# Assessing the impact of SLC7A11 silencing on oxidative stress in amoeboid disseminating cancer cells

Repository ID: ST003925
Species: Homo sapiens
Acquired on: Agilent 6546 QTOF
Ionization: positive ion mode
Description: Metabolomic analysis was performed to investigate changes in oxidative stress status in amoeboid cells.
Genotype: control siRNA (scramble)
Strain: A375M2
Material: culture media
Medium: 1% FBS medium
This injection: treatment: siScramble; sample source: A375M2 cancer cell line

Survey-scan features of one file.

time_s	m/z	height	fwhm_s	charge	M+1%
44	214.917	1.7e5	34	1	2
49	218.938	5.2e4	19	-	-
51	246.933	4.8e4	20	-	-
52	376.891	7.5e4	27	1	5
61	552.854	4.9e4	33	1	5
72	352.933	1.3e5	33	-	-
73	176.970	7.1e5	36	1	2
73	140.949	9.4e4	53	-	-
74	158.960	7.0e5	45	1	2
76	374.908	8.0e4	74	-	-
76	550.874	5.7e4	48	-	-
82	198.952	2.0e5	69	-	-
83	566.842	1.2e5	73	-	-
105	390.880	1.9e5	108	1	5
160	428.827	6.7e4	38	-	-
161	118.920	2.3e5	7	-	-
161	196.906	2.3e5	67	1	2
162	298.869	1.3e5	8	1	4
162	116.941	8.5e4	6	-	-
162	102.925	7.7e4	7	-	-
162	252.864	5.7e4	6	-	-
162	117.930	5.1e4	5	-	-
163	282.891	5.5e4	14	1	18
163	174.877	5.1e4	8	-	-
167	214.916	6.8e5	12	1	4
167	344.873	7.8e4	11	1	9
167	474.830	4.9e4	9	1	10
168	140.916	2.0e5	11	1	2
168	458.853	6.5e4	10	1	24
169	198.939	3.0e5	11	1	17
169	221.123	5.5e4	12	1	12
169	328.896	5.2e4	10	1	21
170	263.145	1.5e5	11	-	-
170	182.961	1.0e5	10	-	-
171	108.961	5.1e4	10	-	-
174	220.873	5.6e4	4	-	-
177	164.919	7.4e4	5	-	-
179	600.280	1.7e5	4	1	28
179	582.270	6.8e4	6	1	25
179	263.145	6.7e4	4	-	-
180	191.076	2.4e5	4	1	8
190	191.039	1.1e5	4	1	6
196	383.114	4.8e4	16	1	16
197	203.052	4.7e5	14	1	9
199	104.106	2.3e5	7	1	7
199	685.279	5.0e4	5	1	36
201	118.086	1.1e5	12	1	8
203	162.112	5.1e4	7	1	8
204	122.071	5.8e5	8	1	7
204	144.047	2.3e5	8	1	8
205	365.104	1.5e5	10	1	15
207	114.066	1.7e5	6	1	5
207	745.303	7.7e4	7	1	32
209	132.076	1.4e5	5	1	5
211	452.079	2.2e5	4	1	15
211	430.097	1.8e5	5	1	17
211	474.060	7.9e4	4	1	16
211	146.117	7.2e4	4	1	10
211	158.128	6.0e4	5	1	9
211	301.055	5.8e4	5	1	8
211	496.043	5.7e4	4	1	18
211	116.070	5.4e4	6	1	10
212	527.155	1.5e5	5	1	24
212	203.149	1.4e5	5	1	11
213	569.181	1.8e5	4	1	22
213	110.071	6.1e4	4	-	-
213	366.085	5.9e4	3	-	-
214	362.194	1.9e5	4	1	19
214	490.122	1.2e5	8	1	14
214	182.051	6.9e4	8	1	8
214	130.086	6.7e4	5	1	8
215	361.080	5.1e4	9	1	12
218	619.164	1.7e6	9	1	20
218	601.153	1.2e5	9	1	23
218	1237.319	9.3e4	8	1	52
218	618.162	8.1e4	9	-	-
218	130.049	5.8e4	13	-	-
218	180.035	5.4e4	9	-	-
220	209.127	7.5e5	8	1	13
220	272.159	3.2e5	10	1	16
220	255.132	4.7e4	10	1	17
221	641.145	4.9e5	7	1	22
221	657.112	6.1e4	7	1	24
222	663.127	9.9e4	8	1	23
222	100.021	8.5e4	9	1	5
222	146.026	6.5e4	10	1	7
223	685.108	6.1e4	8	1	22
225	152.070	1.2e5	8	1	10
225	134.059	9.7e4	8	1	10
232	203.051	1.6e5	16	1	9
232	162.049	1.0e5	14	1	7
234	122.070	6.8e4	20	1	8
249	294.141	1.4e5	4	1	16
250	272.159	9.3e5	6	1	14
250	209.127	9.3e5	7	1	12
250	123.055	2.7e5	5	1	8
250	226.154	7.5e4	7	1	18
250	130.085	7.3e4	6	1	9
250	663.127	6.0e4	9	1	27
250	281.123	4.8e4	6	1	12
251	255.132	8.5e4	7	1	13
251	601.153	5.4e4	8	1	24
252	1237.319	8.8e4	5	1	54
253	619.164	1.3e6	7	1	22
253	618.162	7.0e4	7	-	-
253	133.031	6.5e4	6	1	8
253	104.052	4.7e4	7	1	13
254	641.145	3.7e5	9	1	21
254	123.067	7.4e4	6	-	-
254	490.121	6.4e4	7	1	16
254	657.112	5.4e4	9	1	21
255	152.070	2.3e6	6	1	9
255	134.059	1.5e6	6	1	9
255	124.075	7.0e5	5	1	8
255	170.080	2.5e5	6	1	10
255	106.064	1.5e5	6	-	-
255	314.206	1.1e5	6	1	22
256	102.054	5.2e4	12	1	8
257	130.049	9.5e5	7	1	6
257	269.043	5.1e4	7	1	11
258	426.080	2.4e5	7	1	20
258	297.038	2.4e5	7	1	13
258	410.102	1.1e5	7	1	31
258	140.001	8.2e4	8	1	5
258	555.121	6.2e4	7	1	26
258	152.031	6.2e4	6	1	5
258	121.990	5.9e4	9	1	6
259	300.188	2.0e5	6	-	-
259	174.013	1.5e5	7	1	7
259	167.996	8.4e4	10	1	6
259	343.959	5.6e4	8	1	8
260	195.112	6.6e5	19	1	12
260	300.203	1.7e5	21	-	-
260	130.097	1.0e5	21	-	-
260	411.030	6.0e4	6	1	17
260	319.019	5.2e4	7	1	15
260	325.036	4.8e4	7	1	12
261	155.081	1.1e6	9	1	8
261	201.086	1.0e5	8	1	10
262	126.054	5.1e5	11	1	8
262	113.070	1.4e5	11	1	8
262	245.049	8.5e4	8	1	10
265	300.165	4.7e6	20	1	15
265	241.117	1.5e5	23	-	-
265	322.147	9.8e4	15	1	19
265	283.138	6.3e4	21	1	16
280	158.960	8.1e4	38	-	-
295	569.180	5.4e4	5	1	20
296	128.985	4.9e4	19	1	7
298	185.091	4.3e5	19	1	10
300	253.078	1.1e5	13	1	13
300	231.096	6.0e4	21	1	12
302	150.054	5.6e4	10	1	10
308	272.159	8.1e5	11	1	13
308	209.127	6.2e5	11	1	12
308	255.132	8.8e4	10	1	12
308	226.153	6.1e4	12	1	16
312	204.062	4.8e4	48	-	-
313	395.989	5.8e4	40	-	-
314	133.031	6.0e4	9	-	-
319	136.075	2.0e6	39	1	9
319	123.043	1.2e6	40	1	9
319	165.054	5.0e5	37	-	-
319	147.043	2.3e5	40	-	-
319	105.044	1.0e5	37	-	-
319	137.059	6.5e4	39	-	-
320	119.048	6.5e5	38	1	9
320	182.080	4.8e5	31	1	12
321	121.064	1.4e5	39	-	-
321	107.048	1.1e5	39	-	-
321	118.064	9.0e4	40	-	-
321	103.053	7.6e4	39	-	-
322	100.021	1.4e5	20	1	6
322	166.057	5.8e4	37	-	-
324	252.056	4.8e5	18	1	9
324	109.064	7.0e4	38	-	-
324	230.048	7.0e4	19	-	-
324	165.024	6.3e4	18	1	4
324	118.016	5.4e4	19	-	-
325	206.051	2.3e5	20	1	8
325	274.038	1.7e5	19	1	11
325	146.026	1.4e5	20	-	-
326	123.053	3.0e5	20	1	8
335	169.096	7.4e4	37	1	11
345	214.917	1.3e5	103	-	-
346	390.880	5.1e4	94	-	-
349	196.906	9.2e4	105	1	2
351	118.920	5.4e4	45	-	-
359	126.054	3.0e5	52	1	7
359	155.081	2.8e5	11	1	10
359	198.952	6.0e4	121	-	-
359	201.086	5.0e4	9	1	9
360	215.015	1.0e5	10	1	9
360	406.943	7.5e4	13	1	9
374	171.112	5.2e4	49	-	-
379	220.934	5.7e4	59	-	-
381	130.049	3.4e5	51	-	-
381	132.101	2.5e5	32	1	7
382	156.064	1.4e5	49	-	-
385	110.059	5.2e4	50	-	-
